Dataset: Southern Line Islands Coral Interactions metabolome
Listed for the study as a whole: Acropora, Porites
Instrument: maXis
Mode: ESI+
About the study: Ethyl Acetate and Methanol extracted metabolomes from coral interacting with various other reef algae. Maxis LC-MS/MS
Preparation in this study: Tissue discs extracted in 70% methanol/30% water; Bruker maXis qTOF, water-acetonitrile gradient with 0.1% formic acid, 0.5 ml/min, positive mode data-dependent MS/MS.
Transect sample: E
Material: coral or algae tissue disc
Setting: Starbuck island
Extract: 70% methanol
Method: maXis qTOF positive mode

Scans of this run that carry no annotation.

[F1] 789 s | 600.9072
(158.9621 25.1), (159.9628 11.6), (218.9925 14.6), (223.0878 14.1), (226.9493 100.0), (227.9472 11.6), (227.9664 11.8), (228.9646 11.8), (242.9249 16.8), (264.9152 11.1), (296.9924 11.6), (319.2115 12.3), (326.0648 11.3), (333.1508 11.1), (341.0255 11.1), (362.9217 73.1), (430.9105 58.5), (431.9065 24.1), (432.9109 12.3), (488.8909 11.6), (498.9009 29.9), (530.4090 12.3), (532.3773 11.3), (535.2376 11.3), (563.0096 11.8), (566.8928 21.9), (569.3700 12.3), (599.3495 12.1)

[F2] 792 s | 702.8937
(95.0921 2.6), (158.9637 18.1), (159.9657 2.2), (168.0374 2.2), (195.0450 2.2), (226.9513 100.0), (227.0836 2.5), (227.9548 4.8), (242.9282 3.9), (293.0615 2.0), (294.9403 9.9), (362.9252 37.8), (363.0262 2.5), (363.9228 2.1), (364.9295 4.2), (376.9380 2.4), (389.2242 2.3), (407.1953 2.1), (430.9138 13.8), (498.9005 2.9), (501.2829 2.2), (523.6157 2.8), (541.0192 2.4), (566.9048 2.8), (634.8805 4.1), (660.8364 2.7), (695.4304 2.1), (700.5133 2.9)

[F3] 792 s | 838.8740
(158.9622 14.8), (174.9309 5.7), (226.9518 64.2), (242.9255 13.3), (294.9363 20.3), (299.0752 6.4), (331.2469 7.5), (333.1260 5.5), (333.2132 7.0), (335.1549 6.2), (335.2265 6.8), (349.1938 5.5), (362.9272 74.3), (363.9483 6.6), (369.1383 7.2), (419.4801 6.5), (427.2528 5.9), (430.9135 100.0), (431.9217 17.8), (432.9190 5.9), (472.2253 5.8), (498.9019 21.3), (499.9062 12.6), (500.9026 5.9), (566.8893 25.8), (570.9442 5.8), (634.8865 14.4), (702.8718 10.9)

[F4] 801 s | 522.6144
(115.0785 100.0), (140.1376 65.4), (163.0817 67.3), (191.0590 69.2), (214.9087 73.1), (214.9321 86.5), (232.9299 82.7), (235.2228 65.4), (239.0786 69.2), (241.1357 98.1), (253.0930 80.8), (263.1202 69.2), (281.1967 59.6), (288.1581 92.3), (291.1898 76.9), (295.1190 92.3), (338.1682 78.9), (349.1632 65.4), (350.1979 92.3), (357.2314 63.4), (386.0883 94.2), (389.1252 63.4), (400.8613 71.2), (407.2867 78.9), (408.8225 78.9), (417.3254 63.4), (437.8154 67.3), (453.8135 61.5)

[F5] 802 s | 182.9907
(97.9712 100.0), (97.9901 20.6), (98.9737 21.3), (100.9297 29.7), (101.9461 31.6), (102.8928 21.9), (102.9412 31.6), (113.9668 21.3), (114.9527 21.9), (116.9738 27.1), (117.9770 28.4), (118.9431 23.9), (123.0811 27.7), (126.9667 25.2), (131.9782 25.8), (133.9704 30.3), (138.9527 25.8), (139.9587 28.4), (152.9749 9.0), (154.9878 29.0), (157.0188 25.2), (160.9097 27.1), (166.8627 13.5), (168.9258 19.4)

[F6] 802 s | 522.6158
(121.0646 83.6), (214.9180 74.5), (267.1436 69.1), (281.0835 61.8), (282.9352 80.0), (292.9317 67.3), (295.7351 69.1), (297.9263 100.0), (306.0995 80.0), (320.8781 61.8), (325.7991 76.4), (340.8346 69.1), (349.8035 87.3), (354.8395 69.1), (362.9120 67.3), (375.1890 67.3), (386.7969 67.3), (395.4130 74.5), (412.8208 89.1), (413.3386 61.8), (414.2576 61.8), (433.8352 81.8), (441.1287 98.2), (443.3094 94.5), (478.7956 74.5), (519.3154 65.5), (519.3608 63.6), (520.3818 72.7)

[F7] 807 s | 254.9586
(97.9704 35.9), (101.9500 39.3), (107.0834 31.6), (123.0104 36.7), (133.0940 29.9), (140.9092 28.2), (149.1295 36.7), (149.9034 41.9), (152.0678 34.2), (158.9299 29.1), (160.0686 41.0), (162.1832 29.1), (165.9036 36.7), (174.9832 35.0), (180.9332 33.3), (183.9088 100.0), (184.1115 36.7), (185.8982 35.0), (185.9216 38.5), (192.9074 29.9), (201.9200 30.8), (203.8761 35.0), (205.9046 27.3), (213.9179 39.3), (234.9574 31.6), (236.9462 27.3), (239.8580 31.6), (252.9412 35.9)

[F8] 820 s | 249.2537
(97.9921 32.8), (103.0544 31.2), (130.9695 34.4), (135.0496 100.0), (136.9028 29.5), (160.9109 34.4), (164.9304 47.5), (165.9333 39.4), (167.9129 30.3), (177.9127 25.4), (180.9467 25.4), (185.0012 13.1), (185.9233 36.1), (187.9228 22.9), (189.0459 19.7), (190.9306 23.8), (192.0433 25.4), (192.1564 27.9), (194.9059 26.2), (195.9465 31.2), (196.9172 20.5), (208.8196 9.8), (216.0045 27.9)

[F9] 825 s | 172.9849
(91.9012 33.9), (106.9002 24.4), (113.9647 30.7), (116.9308 39.4), (116.9760 30.7), (118.9452 34.6), (119.8914 23.6), (120.9507 49.6), (132.0674 28.3), (134.9466 31.5), (138.9480 42.5), (156.9637 100.0), (157.9554 26.8), (158.9576 20.5), (159.0931 22.0), (159.9579 48.8), (160.1014 36.2)

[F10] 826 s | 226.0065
(98.9323 43.1), (98.9560 32.5), (100.9338 29.3), (104.9540 61.8), (109.1011 37.4), (111.9826 30.9), (118.9671 35.0), (120.9542 33.3), (122.9715 44.7), (124.9941 27.6), (138.9616 31.7), (139.9612 29.3), (141.9769 34.2), (142.0172 49.6), (146.9719 35.0), (148.9499 61.0), (156.9017 35.8), (158.9778 29.3), (160.8403 37.4), (164.9069 45.5), (166.9557 36.6), (174.8966 28.5), (174.9837 100.0), (177.9155 28.5), (179.9068 29.3), (184.9690 27.6), (185.0446 37.4), (198.1314 27.6)

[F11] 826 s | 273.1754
(78.1129 21.9), (79.0746 27.7), (91.0542 32.8), (101.9482 23.4), (110.0595 32.1), (134.9444 26.3), (142.0220 19.7), (142.9938 30.7), (157.0863 32.1), (161.9832 30.7), (170.9238 27.7), (170.9446 30.7), (179.9148 19.7), (182.9307 28.5), (198.9326 59.9), (199.0064 21.9), (200.9400 21.9), (210.9274 27.7), (216.9357 25.5), (227.0895 13.1), (234.8388 7.3), (234.9499 100.0), (235.0279 26.3), (235.1927 10.9), (235.9870 16.1), (242.0178 38.7), (243.1307 24.8)
